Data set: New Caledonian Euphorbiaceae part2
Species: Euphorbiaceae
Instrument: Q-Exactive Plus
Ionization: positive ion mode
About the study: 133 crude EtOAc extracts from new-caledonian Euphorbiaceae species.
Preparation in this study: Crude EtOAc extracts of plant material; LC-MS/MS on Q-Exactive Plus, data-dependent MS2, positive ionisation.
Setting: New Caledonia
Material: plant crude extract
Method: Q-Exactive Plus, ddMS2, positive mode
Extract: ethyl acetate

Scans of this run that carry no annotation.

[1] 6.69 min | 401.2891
strong (>30%): 97.0286 57.0705 71.0860 99.0443 95.0858 85.1015 81.0703 109.1013
medium (5-30%): 83.0859 127.0389 283.2621 109.0285 67.0548 69.0704 311.2933 97.1015 81.0339 123.1168 69.0340 55.0548 71.0496 85.0287 73.0289 57.0342 312.2978 55.0185
weak (<5%): 137.1325 145.0496

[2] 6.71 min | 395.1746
strong (>30%): 98.0967 311.1167
medium (5-30%): 182.1538 64.0140
weak (<5%): 312.1201 57.0705 95.0857 99.1000 81.0703 69.0704 107.0858 395.1741 93.0703 121.1013 96.0812 67.0548 109.1014 294.0897 89.0601 85.0651 83.0860 159.1172 293.1070 123.1168 214.0283 145.1016

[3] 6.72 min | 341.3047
strong (>30%): 57.0706 71.0861 85.1016 95.0858
medium (5-30%): 57.0342 81.0703 69.0704 83.0860 109.1013 67.0548 97.1015 55.0549 341.3044 123.1168 89.0600
weak (<5%): 111.1171 103.0757 72.0894 99.1170 58.0739 107.0856 117.0910 85.0654 137.1320 93.0701 121.1011 53.0029 97.0650

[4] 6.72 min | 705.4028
strong (>30%): 705.4020 543.3498
medium (5-30%): 544.3533
weak (<5%): 347.0944 277.0891 185.0413 259.0777 421.1302

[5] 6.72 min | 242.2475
strong (>30%): 242.2474
medium (5-30%): 88.0761 102.0916 57.0705
weak (<5%): 74.0606 71.0861 116.1070 69.0704 83.0859 130.1223 208.8830 85.1017 100.0757 81.0702 97.1014 144.1382 95.0857 86.0604 109.1012 55.0548 173.1324 114.0915 145.1009 67.0546

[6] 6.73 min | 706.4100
strong (>30%): 543.3498 706.4053 544.3530
medium (5-30%): 347.0943
weak (<5%): 545.3567 185.0414 348.0969 421.1306 277.0881 259.0779

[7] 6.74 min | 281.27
strong (>30%): 95.0859 81.0704 69.0705 83.0860 109.1014 97.1015 67.0548 55.0549 123.1169 57.0706 245.2261
medium (5-30%): 121.1013 133.1011 93.0703 263.2365 107.0858 114.0915 147.1168 161.1324 135.1168 71.0861 149.1325 100.0760 119.0857 97.0651 137.1324 111.0807 111.1170

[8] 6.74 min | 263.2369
strong (>30%): 95.0859 81.0704 67.0549 109.1014 123.1169
medium (5-30%): 263.2367 93.0703 245.2261 133.1012 121.1014 107.0858 69.0705 83.0860 57.0706 147.1167 119.0857 161.1323 99.0807 135.1168 137.1325 149.1324 79.0547 71.0861 105.0701 55.0549 151.1481 163.1482 175.1481

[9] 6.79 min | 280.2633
strong (>30%): 95.0859 81.0704 67.0549 109.1015 69.0705 83.0860 97.1016
medium (5-30%): 123.1170 245.2260 57.0706 55.0549 121.1013 263.2365 107.0858 93.0703 133.1012 135.1169 147.1168 119.0858 100.0760 71.0861 114.0916 149.1323 163.1480 137.1326 79.0548 161.1329 111.1171

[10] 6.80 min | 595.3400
strong (>30%): 529.2820 511.2715 531.2975 495.2396
medium (5-30%): 496.2467 480.2165 530.2858 512.2751 532.3002 513.2833 494.2340
weak (<5%): 571.3270 497.2524 481.2202 303.0900 116.9721 572.3273 321.1004 81.0704 294.0759 95.0860 307.0825 121.1013

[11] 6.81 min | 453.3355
strong (>30%): 95.0858 201.1640 187.1478 175.1480 107.0858 109.1013 119.0856 81.0703 121.1011 453.3387 145.1012 147.1167 133.1013 189.1634 161.1321 135.1168 173.1320 105.0700 159.1164 407.3305 93.0702
medium (5-30%): 215.1788 149.1321 217.1582 213.1643 89.0600 163.1480 123.1167

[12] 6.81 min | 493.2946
strong (>30%): 119.0494 203.0702 493.2894 123.0442 447.2896 293.0811 475.2839 189.0547
medium (5-30%): 265.0858 311.0915 81.0705 149.0594 277.0856 63.9357 137.0598 187.0752 163.0753 295.0966 69.0704 457.2738 95.0859 171.0805 173.0599 67.0548 309.1119 105.0703 279.1017 161.0596

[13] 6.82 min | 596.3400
strong (>30%): 529.2822 511.2712 531.2889 530.2853 495.2398 512.2745 496.2456 513.2675
medium (5-30%): 480.2164 532.3011 497.2443 533.2943 481.2193 498.2458 482.2112 89.0601 494.2315
weak (<5%): 303.0879 116.9721 93.0700 515.2706 514.2877 69.0704 530.2062 294.0779 109.1012 133.1016 81.0707

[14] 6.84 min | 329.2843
strong (>30%): 95.0859 81.0703 121.1013 109.1013 107.0858 161.1324 135.1169 147.1166 75.0266 133.1013 69.0705 93.0371 93.0704 119.0855 189.1638 175.1483 187.1478 173.1323 123.1169 159.1166 97.1016
medium (5-30%): 203.1791 145.1011 149.1324 201.1634 105.0700 163.1480 271.2406

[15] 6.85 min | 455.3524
strong (>30%): 229.1586 207.1743 189.1637 233.1535 247.1691
medium (5-30%): 437.3414 215.1428 135.1168 231.1742 119.0857 133.1012 230.1621 163.1482 95.0859 109.1014 175.1118 208.1777 147.1166 438.3440 107.0857 243.1747 190.1671 125.0597 139.0754 187.1480 283.2056 419.3322 121.1014

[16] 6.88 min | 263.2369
strong (>30%): 81.0704 95.0859 67.0549 109.1015
medium (5-30%): 123.1170 263.2367 93.0703 133.1012 69.0705 83.0860 121.1013 245.2265 107.0858 147.1169 119.0857 161.1325 135.1167 79.0548 57.0706 55.0550 149.1324 97.1015 71.0862 175.1480 105.0701 91.0547 163.1480 151.1483

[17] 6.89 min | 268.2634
strong (>30%): 83.0861 69.0705 97.1016 57.0706 81.0705 95.0860 71.0862 111.1171 135.1169 121.1015 114.0916 100.0761
medium (5-30%): 55.0550 109.1015 107.0859 97.0652 149.1325 111.0807 93.0703 67.0549 85.1017 268.2637 233.2266 86.0606 128.1071 125.0963 123.1170 251.2371

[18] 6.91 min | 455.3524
strong (>30%): 229.1590 207.1745 189.1640 247.1693 233.1536
medium (5-30%): 437.3424 215.1432 95.0860 135.1171 231.1745 133.1012 109.1018 119.0861 107.0859 81.0707 147.1174 175.1122 121.1014 163.1486 230.1626 190.1676 161.1327 208.1777 149.1326 139.0753 187.1487 438.3439 93.0705

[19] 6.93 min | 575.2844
strong (>30%): 575.2839 455.3343
medium (5-30%): 495.3267
weak (<5%): 142.9387 456.3379 239.0869 265.1027 471.3298 195.0613 407.2767 309.1285

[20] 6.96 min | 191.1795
strong (>30%): 191.1795 121.1014 95.0860 135.1169 107.0859 109.1015
medium (5-30%): 69.0705 93.0703 149.1326 83.0861 81.0705 97.1016 123.1171 55.0550
weak (<5%): 122.1045 136.1202 57.0706 79.0548 67.0549 133.1012 96.0894 135.0811 173.1322 163.1118 173.0961 111.1172 163.0276 145.1013

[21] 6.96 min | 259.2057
strong (>30%): 175.1482 259.2057 119.0858 201.1638 123.1171 159.1169
medium (5-30%): 69.0705 145.1012 133.1013 161.1326 85.0653 71.0497 95.0859 185.1327 109.1015 107.0859 171.1169 241.1948 147.1169 203.1431 121.1014 157.1014 173.1327 81.0703 175.1127 176.1528 105.0704 135.0808

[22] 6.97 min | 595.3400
strong (>30%): 467.2827 465.2670 294.0759 449.2345
medium (5-30%): 531.2983 262.0858 451.2509 450.2417 280.0965 468.2855 511.2714 463.2507 491.2581 466.2713 261.0780 281.1044 447.2157 64.0428 263.0927 436.2273 513.2918 529.2831 532.3000 432.1948 245.0469 277.1097
weak (<5%): 290.0926 493.2736

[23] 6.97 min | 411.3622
strong (>30%): 95.0859 163.1481 107.0858 121.1014 149.1325 109.1015 189.1638 81.0704 135.1169 203.1795 177.1637 175.1480
medium (5-30%): 161.1325 93.0703 119.0857 123.1170 147.1168 133.1012 191.1793 105.0703 187.1480 151.0754 411.3615 231.2106 69.0706 83.0860 173.1321 67.0549

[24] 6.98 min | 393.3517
strong (>30%): 95.0860 109.1015 81.0704 159.1169 107.0859 121.1014 119.0857 187.1481 137.1326 149.1326 123.1170 163.1482 393.3521 255.2107 147.1169 133.1013
medium (5-30%): 145.1012 135.1169 161.1324 189.1636 201.1637 215.1794 177.1637 105.0702 203.1794 213.1638 69.0705 175.1483

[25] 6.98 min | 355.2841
strong (>30%): 81.0704 95.0860 355.2821 109.1015 67.0549 69.0706 121.1014 83.0861 123.1171 107.0859
medium (5-30%): 97.1016 135.1171 245.2261 93.0704 133.1012 163.1480 149.1324 161.1322 119.0858 57.0706 175.1482 147.1169 55.0550 263.2372 137.1325 97.0653 79.0547 91.0547

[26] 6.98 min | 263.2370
strong (>30%): 81.0704 95.0860 67.0549 109.1015
medium (5-30%): 123.1170 69.0705 93.0703 263.2368 121.1014 133.1013 83.0861 245.2262 107.0859 57.0707 119.0857 79.0548 135.1170 147.1169 161.1325 91.0547 97.1016 55.0549 149.1325 175.1481 163.1482 97.0652 137.1327 71.0861

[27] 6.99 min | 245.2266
strong (>30%): 245.2266 161.1327 133.1015 121.1015 95.0861 81.0705 147.1170 175.1483 119.0859 93.0704 163.1484 67.0550 107.0860 135.1171 109.1016 149.1326 79.0549
medium (5-30%): 91.0548 105.0703 69.0706 189.1640 123.1171 57.0707 83.0861 137.1325 203.1799 55.0549 97.1017

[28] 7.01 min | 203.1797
strong (>30%): 203.1797 133.1014 147.1170 119.0859 95.0860 161.1328 109.1016
medium (5-30%): 105.0703 107.0860 121.1015 81.0704 69.0705 175.1481 55.0550 93.0704 84.9603 83.0861 145.1016 91.0548 148.1204 67.0550 123.1171
weak (<5%): 135.1175 134.1050 159.1167 174.1407 57.0706 160.1242

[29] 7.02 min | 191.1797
strong (>30%): 191.1794 121.1014 95.0859 135.1169 107.0858 109.1015
medium (5-30%): 69.0705 93.0703 83.0860 149.1325 97.1015 81.0704 123.1171 55.0550
weak (<5%): 79.0547 122.1048 67.0548 96.0892 136.1202 57.0704 111.1171 110.1047 135.0804 105.0700 147.1174 163.1483 133.1011 173.0959

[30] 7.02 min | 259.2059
strong (>30%): 175.1481 259.2057 123.1170 119.0856 159.1168 201.1638 175.1118 69.0705 133.1013 161.1322 145.1017
medium (5-30%): 147.1166 95.0860 173.1329 107.0859 71.0497 85.0651 185.1324 81.0703 241.1946 109.1013 121.1013 171.1172 105.0702 135.0805 93.0702 157.1012 131.0855
